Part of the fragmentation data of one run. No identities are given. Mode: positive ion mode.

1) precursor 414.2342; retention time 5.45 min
Product m/z | RA
126.9921 | 97
145.0075 | 174
216.0491 | 96
243.0510 | 98
257.8857 | 83
313.1977 | 86
320.2696 | 144
329.1674 | 111
339.1907 | 84
374.9675 | 134
396.2180 | 220
397.2322 | 116
403.0391 | 144
414.2376 | 1000

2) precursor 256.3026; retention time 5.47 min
Product m/z | RA
89.0589 | 60
101.0591 | 100
140.0694 | 76
172.8831 | 78
191.0771 | 59
209.1860 | 62
212.2025 | 91
233.0739 | 111
240.2678 | 105
256.2992 | 1000

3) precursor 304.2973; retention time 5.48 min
Product m/z | RA
91.0561 | 108
180.8617 | 39
195.1003 | 48
210.8708 | 47
212.2393 | 125
214.2475 | 77
218.9646 | 65
221.1103 | 53
222.0619 | 27
265.2141 | 73
278.0776 | 50
304.2998 | 1000

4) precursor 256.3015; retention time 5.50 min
Product m/z | RA
97.0984 | 84
109.0985 | 102
123.1217 | 64
138.0988 | 61
147.1201 | 85
173.1507 | 90
210.0396 | 85
214.9698 | 48
256.3026 | 1000

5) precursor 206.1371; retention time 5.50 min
Product m/z | RA
105.0657 | 135
146.0101 | 88
206.1400 | 1000

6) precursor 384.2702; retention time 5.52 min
Product m/z | RA
135.0044 | 54
199.0652 | 56
233.0335 | 56
280.8769 | 50
284.9635 | 55
286.1139 | 118
339.2583 | 53
342.2762 | 52
345.1714 | 58
348.3024 | 68
360.2578 | 80
366.2934 | 66
368.2534 | 80
384.2696 | 1000

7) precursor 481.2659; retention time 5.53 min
Product m/z | RA
177.0882 | 1000
183.1514 | 513
193.1203 | 280
207.0985 | 971
225.1377 | 404
237.1022 | 294
239.1252 | 385
269.1336 | 466
283.1490 | 455
302.1612 | 269
314.8715 | 269
373.1117 | 353
380.2188 | 473
463.2286 | 320

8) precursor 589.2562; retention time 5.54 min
Product m/z | RA
157.0120 | 125
193.0497 | 147
197.0477 | 119
253.0949 | 130
287.0265 | 160
331.0223 | 522
332.0247 | 204
351.8143 | 132
499.2117 | 1000
500.2092 | 532
501.1999 | 126
501.3838 | 117
571.2588 | 195
589.2544 | 490

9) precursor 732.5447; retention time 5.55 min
Product m/z | RA
99.0832 | 160
175.1047 | 195
291.2256 | 419
333.1414 | 158
352.9221 | 188
381.0406 | 167
415.8716 | 158
448.8389 | 155
455.8884 | 205
569.2108 | 172
631.9121 | 235
692.0416 | 144
715.5344 | 238
732.5487 | 1000

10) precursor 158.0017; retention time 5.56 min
Product m/z | RA
96.9723 | 151
97.0093 | 178
106.9909 | 382
115.9585 | 96
116.9759 | 629
117.9496 | 186
124.9994 | 371
130.0046 | 281
134.9933 | 151
135.9453 | 171
158.0010 | 1000

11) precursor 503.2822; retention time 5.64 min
Product m/z | RA
177.0896 | 532
195.0385 | 147
207.0140 | 142
207.0978 | 1000
248.0035 | 154
253.1431 | 251
269.1313 | 176
283.1513 | 662
334.0610 | 156
359.2105 | 229
379.1826 | 137
440.2169 | 147
441.2376 | 201
456.7506 | 178

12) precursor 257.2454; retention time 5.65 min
Product m/z | RA
95.0893 | 1000
153.1330 | 1000
163.8706 | 679
187.1185 | 827
188.8293 | 173
190.0850 | 1000
191.0343 | 803
198.1046 | 827
239.2270 | 605

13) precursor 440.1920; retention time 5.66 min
Product m/z | RA
135.0793 | 239
182.0173 | 228
189.0759 | 215
195.0810 | 196
247.1138 | 174
288.8895 | 160
331.2106 | 196
338.1204 | 220
339.1647 | 288
366.1164 | 174
373.1335 | 304
431.2097 | 351
438.2242 | 196
440.1895 | 1000

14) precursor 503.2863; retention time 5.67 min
Product m/z | RA
177.0893 | 788
207.1036 | 1000
283.1445 | 661
347.2024 | 266
350.1589 | 347
359.1957 | 372
360.1952 | 427
379.6826 | 394
422.2112 | 303
440.2437 | 365
443.1933 | 296
455.2363 | 354
464.0660 | 266
476.2295 | 376

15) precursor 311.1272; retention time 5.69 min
Product m/z | RA
98.9853 | 141
155.1221 | 266
165.1012 | 116
191.0996 | 214
211.1159 | 135
249.1733 | 120
293.2527 | 124
309.1388 | 75
309.2424 | 270
311.1282 | 1000

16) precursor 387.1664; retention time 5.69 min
Product m/z | RA
118.0775 | 470
136.9170 | 682
190.9544 | 385
192.8771 | 385
259.1656 | 360
269.2487 | 309
272.1520 | 381
305.0926 | 453
305.1906 | 390
341.1274 | 1000
343.1196 | 339
359.1380 | 466
361.1490 | 385
364.1454 | 860

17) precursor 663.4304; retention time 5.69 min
Product m/z | RA
113.0401 | 185
121.1039 | 183
185.1110 | 121
193.0802 | 139
215.0101 | 124
244.2122 | 117
344.8553 | 149
393.1634 | 114
420.7360 | 131
459.2318 | 126
500.2074 | 163
500.3712 | 114
622.0422 | 127
663.4312 | 1000

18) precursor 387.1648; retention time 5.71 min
Product m/z | RA
86.1084 | 284
99.0393 | 217
107.0476 | 178
131.0635 | 230
136.9193 | 432
154.9306 | 254
155.9315 | 224
190.9546 | 168
305.1180 | 172
325.1194 | 159
341.1261 | 1000
354.8890 | 178
364.1506 | 217
369.2560 | 185

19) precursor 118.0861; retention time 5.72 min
Product m/z | RA
118.0857 | 1000
118.1203 | 123

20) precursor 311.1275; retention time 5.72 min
Product m/z | RA
125.1443 | 183
142.9354 | 139
175.1127 | 125
191.0886 | 141
255.2060 | 129
261.1460 | 178
265.0220 | 54
271.1758 | 137
279.2320 | 98
293.2013 | 145
311.1234 | 1000

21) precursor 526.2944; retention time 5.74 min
Product m/z | RA
190.0771 | 122
191.0860 | 1000
193.0874 | 203
255.1313 | 154
256.1307 | 92
273.9879 | 124
302.9611 | 106
333.0245 | 111
344.1346 | 115
371.2016 | 124
392.0587 | 108
438.2486 | 106
477.2693 | 104
483.0446 | 118

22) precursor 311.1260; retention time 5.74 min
Product m/z | RA
125.1321 | 282
157.0443 | 230
242.8429 | 157
250.2677 | 151
267.1740 | 186
268.1677 | 154
271.0128 | 78
273.8727 | 195
275.2059 | 145
292.1949 | 47
295.2224 | 160
309.2214 | 218
311.1237 | 1000

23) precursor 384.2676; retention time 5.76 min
Product m/z | RA
99.0890 | 212
101.9960 | 199
113.0569 | 170
125.0955 | 172
149.0930 | 223
239.1224 | 241
295.2325 | 175
313.2009 | 202
332.0868 | 202
341.1243 | 252
343.1386 | 167
348.7815 | 210
382.2616 | 172
384.2672 | 1000

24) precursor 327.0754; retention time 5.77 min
Product m/z | RA
129.0880 | 329
169.0794 | 264
228.0579 | 352
237.1087 | 380
239.1306 | 88
245.8204 | 269
283.8476 | 194
285.2487 | 69
293.2162 | 264
309.2306 | 324
311.2387 | 199
325.2854 | 65
327.0720 | 1000

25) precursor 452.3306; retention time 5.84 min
Product m/z | RA
140.1382 | 233
179.0759 | 125
208.0884 | 160
237.0103 | 137
266.1294 | 146
269.0511 | 104
372.1366 | 106
377.2614 | 113
393.2656 | 143
396.0648 | 223
399.0179 | 111
428.1653 | 130
450.2622 | 148
452.3291 | 1000

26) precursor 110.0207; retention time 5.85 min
Product m/z | RA
87.0086 | 1000
99.0081 | 144
99.0263 | 287
99.0730 | 162
110.0194 | 599

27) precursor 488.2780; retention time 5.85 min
Product m/z | RA
129.0668 | 387
169.0181 | 573
177.0877 | 919
177.1112 | 573
207.0971 | 1000
269.1320 | 407
279.2327 | 457
283.1457 | 628
285.1616 | 759
350.3865 | 412
359.1977 | 477
432.4784 | 457
469.2516 | 392
481.1525 | 462

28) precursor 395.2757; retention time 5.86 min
Product m/z | RA
101.0686 | 314
123.1146 | 417
201.0680 | 286
237.1096 | 389
290.1734 | 238
323.3126 | 302
343.0609 | 401
356.7873 | 409
357.8235 | 274
359.2048 | 266
376.2617 | 274
378.3880 | 274
379.3096 | 984
395.2713 | 1000

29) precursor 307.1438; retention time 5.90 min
Product m/z | RA
90.9757 | 259
121.0176 | 227
135.9293 | 165
135.9501 | 37
172.0261 | 256
172.0367 | 230
195.0501 | 172
218.8659 | 138
264.7983 | 162
275.1256 | 251
305.2203 | 183
307.1457 | 1000

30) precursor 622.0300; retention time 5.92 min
Product m/z | RA
224.9865 | 47
255.0007 | 50
269.9286 | 70
306.9424 | 49
309.9547 | 51
311.9538 | 48
334.9085 | 43
335.1857 | 58
341.9405 | 43
413.9744 | 89
540.0106 | 66
619.2380 | 54
620.2610 | 47
622.0278 | 1000

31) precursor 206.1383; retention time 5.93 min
Product m/z | RA
95.0410 | 173
115.9646 | 138
125.9923 | 127
138.0093 | 129
158.9049 | 67
159.0430 | 131
170.0951 | 140
170.1113 | 177
178.9885 | 38
186.9591 | 119
188.1210 | 52
206.1362 | 1000

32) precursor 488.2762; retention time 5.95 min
Product m/z | RA
177.0885 | 992
178.0895 | 142
207.0979 | 915
209.1251 | 97
239.1217 | 362
253.1417 | 352
269.1433 | 149
283.1496 | 1000
285.1711 | 239
315.1852 | 314
316.1796 | 95
329.1930 | 174
359.1987 | 274
477.2463 | 135

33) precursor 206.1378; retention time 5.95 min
Product m/z | RA
80.9409 | 449
129.0485 | 1000

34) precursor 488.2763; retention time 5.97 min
Product m/z | RA
81.0697 | 315
177.0852 | 396
230.1250 | 295
235.0311 | 332
253.1395 | 464
283.1479 | 1000
285.1691 | 318
315.1732 | 424
340.8528 | 275
359.2004 | 802
369.1273 | 266
377.2116 | 396
397.1307 | 275
406.1799 | 298

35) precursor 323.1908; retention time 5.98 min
Product m/z | RA
113.1320 | 208
136.9904 | 597
154.0716 | 97
154.9978 | 1000
156.9952 | 148
173.0110 | 137
209.1497 | 66
233.2243 | 199
283.3145 | 170
301.1682 | 106

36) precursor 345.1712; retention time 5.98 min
Product m/z | RA
77.0072 | 151
97.1010 | 212
97.1267 | 125
123.1217 | 166
158.9694 | 128
176.9825 | 135
209.1846 | 240
219.1196 | 130
228.9462 | 146
251.2336 | 171
284.1658 | 112
301.1788 | 135
343.2845 | 136
345.1686 | 1000

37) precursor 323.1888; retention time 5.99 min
Product m/z | RA
85.1035 | 136
113.1353 | 69
127.1476 | 79
136.9915 | 1000
138.9882 | 61
155.0001 | 567
181.1616 | 66
196.0272 | 59
211.1251 | 54
237.1783 | 81
262.1336 | 61
278.0945 | 58
282.1788 | 75
321.2463 | 249

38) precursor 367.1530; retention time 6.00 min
Product m/z | RA
137.0970 | 156
163.9399 | 132
184.1322 | 127
186.0817 | 138
198.9615 | 91
211.0936 | 116
229.1371 | 98
333.2353 | 107
343.1554 | 85
345.2319 | 116
345.9568 | 101
365.1389 | 142
365.2809 | 112
367.1548 | 1000

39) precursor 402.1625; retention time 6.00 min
Product m/z | RA
114.1315 | 296
117.0888 | 271
156.0434 | 364
200.9828 | 271
244.1596 | 271
296.2911 | 470
297.2950 | 797
356.8235 | 348
361.1487 | 279
368.0326 | 344
379.1463 | 1000
379.1920 | 316
384.9102 | 320
397.1658 | 283

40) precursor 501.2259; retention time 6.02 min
Product m/z | RA
177.0865 | 76
177.1131 | 26
187.0252 | 108
207.1006 | 83
253.1414 | 111
281.2388 | 28
283.1545 | 102
333.0372 | 541
333.0835 | 37
334.0359 | 117
335.0365 | 108
346.1942 | 29
477.2497 | 43
501.2243 | 1000

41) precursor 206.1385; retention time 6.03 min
Product m/z | RA
156.9849 | 244
164.9818 | 229
184.9716 | 252
189.1604 | 126
190.0830 | 284
206.1365 | 1000

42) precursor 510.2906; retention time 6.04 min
Product m/z | RA
177.0872 | 1000
178.0926 | 146
207.0984 | 467
208.0954 | 93
210.1174 | 111
226.1002 | 97
253.1366 | 146
283.1520 | 924
284.1492 | 178
315.1936 | 108
329.1953 | 135
329.9273 | 121
359.2054 | 414
459.1317 | 115

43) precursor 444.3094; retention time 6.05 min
Product m/z | RA
77.0644 | 89
101.0924 | 119
199.0693 | 79
243.1515 | 88
269.2354 | 136
285.1720 | 81
294.2350 | 75
299.1624 | 140
318.1621 | 71
343.9990 | 89
399.2484 | 1000
400.2569 | 510
401.2989 | 96
417.1543 | 72

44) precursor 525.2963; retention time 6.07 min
Product m/z | RA
177.0859 | 718
178.0888 | 127
207.1002 | 1000
208.1007 | 439
253.1333 | 232
269.1467 | 122
282.1815 | 126
283.1501 | 916
291.2369 | 135
314.0733 | 116
329.2128 | 172
359.1957 | 175
487.8484 | 119
523.2947 | 117

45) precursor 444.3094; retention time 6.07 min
Product m/z | RA
191.0667 | 193
199.0676 | 188
201.0829 | 205
213.9626 | 219
240.8645 | 183
268.9525 | 244
295.0005 | 198
311.0091 | 198
329.2078 | 188
374.3241 | 246
381.2752 | 244
399.2484 | 1000
411.2705 | 185
421.1431 | 217

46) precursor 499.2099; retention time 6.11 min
Product m/z | RA
104.1087 | 29
187.0196 | 101
188.0249 | 24
226.0621 | 20
229.1394 | 23
316.3295 | 20
331.0211 | 251
332.0203 | 56
334.0134 | 36
454.2368 | 30
455.2427 | 22
457.4852 | 28
476.0784 | 22
499.2099 | 1000

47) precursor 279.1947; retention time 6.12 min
Product m/z | RA
149.0380 | 1000
150.0245 | 624
165.1614 | 991
175.1410 | 957
196.0669 | 957
237.1933 | 487
238.2691 | 658
242.1933 | 598
245.2173 | 581
262.9008 | 197

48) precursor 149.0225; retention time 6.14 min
Product m/z | RA
130.0117 | 32
131.9265 | 64
132.0035 | 138
149.0251 | 1000

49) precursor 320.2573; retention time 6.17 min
Product m/z | RA
203.0162 | 143
206.9796 | 103
213.8625 | 106
228.0884 | 122
272.0282 | 180
281.0533 | 75
299.0632 | 100
299.1239 | 100
303.1845 | 77
313.9222 | 74
320.2581 | 1000

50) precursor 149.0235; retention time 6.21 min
Product m/z | RA
121.0262 | 384
149.0208 | 1000

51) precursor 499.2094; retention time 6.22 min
Product m/z | RA
97.0285 | 241
126.9955 | 220
179.1817 | 263
187.0194 | 319
187.0416 | 252
239.1222 | 247
293.2093 | 214
296.1274 | 220
301.1354 | 279
331.0236 | 295
341.3017 | 257
357.1436 | 260
478.5459 | 257
499.2127 | 1000

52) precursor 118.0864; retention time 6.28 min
Product m/z | RA
106.0232 | 148
118.0872 | 1000

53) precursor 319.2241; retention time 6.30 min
Product m/z | RA
144.9688 | 115
173.0003 | 83
186.1352 | 83
217.1582 | 66
218.1217 | 95
234.9786 | 68
261.8409 | 57
283.2580 | 65
302.1725 | 85
319.2213 | 1000

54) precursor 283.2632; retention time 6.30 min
Product m/z | RA
99.1015 | 588
107.0837 | 745
126.1236 | 304
135.1164 | 711
167.0766 | 377
171.1368 | 255
181.1610 | 627
191.1698 | 328
195.1720 | 377
213.1904 | 480
236.1580 | 564
265.2545 | 1000
266.2312 | 284
266.2544 | 623

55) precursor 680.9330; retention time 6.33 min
Product m/z | RA
175.0969 | 731
187.0953 | 431
207.0948 | 559
283.1561 | 508
283.1768 | 868
291.2353 | 584
311.2200 | 477
319.2204 | 782
492.2598 | 431
496.2565 | 452
573.7239 | 431
672.8789 | 467
678.4571 | 625
680.9263 | 1000

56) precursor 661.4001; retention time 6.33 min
Product m/z | RA
133.0835 | 153
193.1238 | 146
207.1029 | 114
265.0859 | 108
269.1561 | 124
291.2212 | 311
447.2881 | 145
595.3551 | 108
597.3284 | 108
658.3696 | 122
658.9167 | 456
659.0016 | 122
659.4119 | 131
661.3975 | 1000

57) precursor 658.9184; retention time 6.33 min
Product m/z | RA
89.0605 | 948
177.1174 | 596
190.1178 | 718
194.1169 | 615
205.1321 | 564
209.1233 | 1000
221.1324 | 590
235.1329 | 609
297.1779 | 814
331.2023 | 769
640.3820 | 583
648.4407 | 596
650.4349 | 551
656.4172 | 654

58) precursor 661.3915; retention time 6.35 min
Product m/z | RA
87.0269 | 223
92.0504 | 203
133.0895 | 238
209.1131 | 249
223.0665 | 197
265.1621 | 374
281.1294 | 220
365.1299 | 254
560.5381 | 254
586.3685 | 195
593.2424 | 267
594.3455 | 195
658.9182 | 482
661.3967 | 1000

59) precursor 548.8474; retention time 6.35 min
Product m/z | RA
133.0854 | 927
163.1089 | 554
165.0901 | 520
209.1119 | 463
262.9666 | 486
355.7178 | 497
381.0272 | 667
523.9788 | 497
537.8659 | 780
538.8679 | 537
540.3504 | 1000
540.5135 | 525
544.3291 | 791
546.4101 | 650

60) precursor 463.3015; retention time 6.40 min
Product m/z | RA
101.0651 | 108
121.0651 | 73
177.1100 | 65
195.1138 | 92
201.0055 | 67
207.0290 | 63
219.1768 | 66
259.1667 | 66
293.2356 | 57
354.1791 | 54
442.8178 | 78
445.2570 | 65
461.4198 | 91
463.3020 | 1000

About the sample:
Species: Homo sapiens
Instrument: maXis
Sample: material: saliva; extract: methanol-water (4:1); dentition stage: Primary; method: C18 reverse phase, ESI positive, maXis; clinical group: healthy, caries free
Study: Children Saliva
Accession: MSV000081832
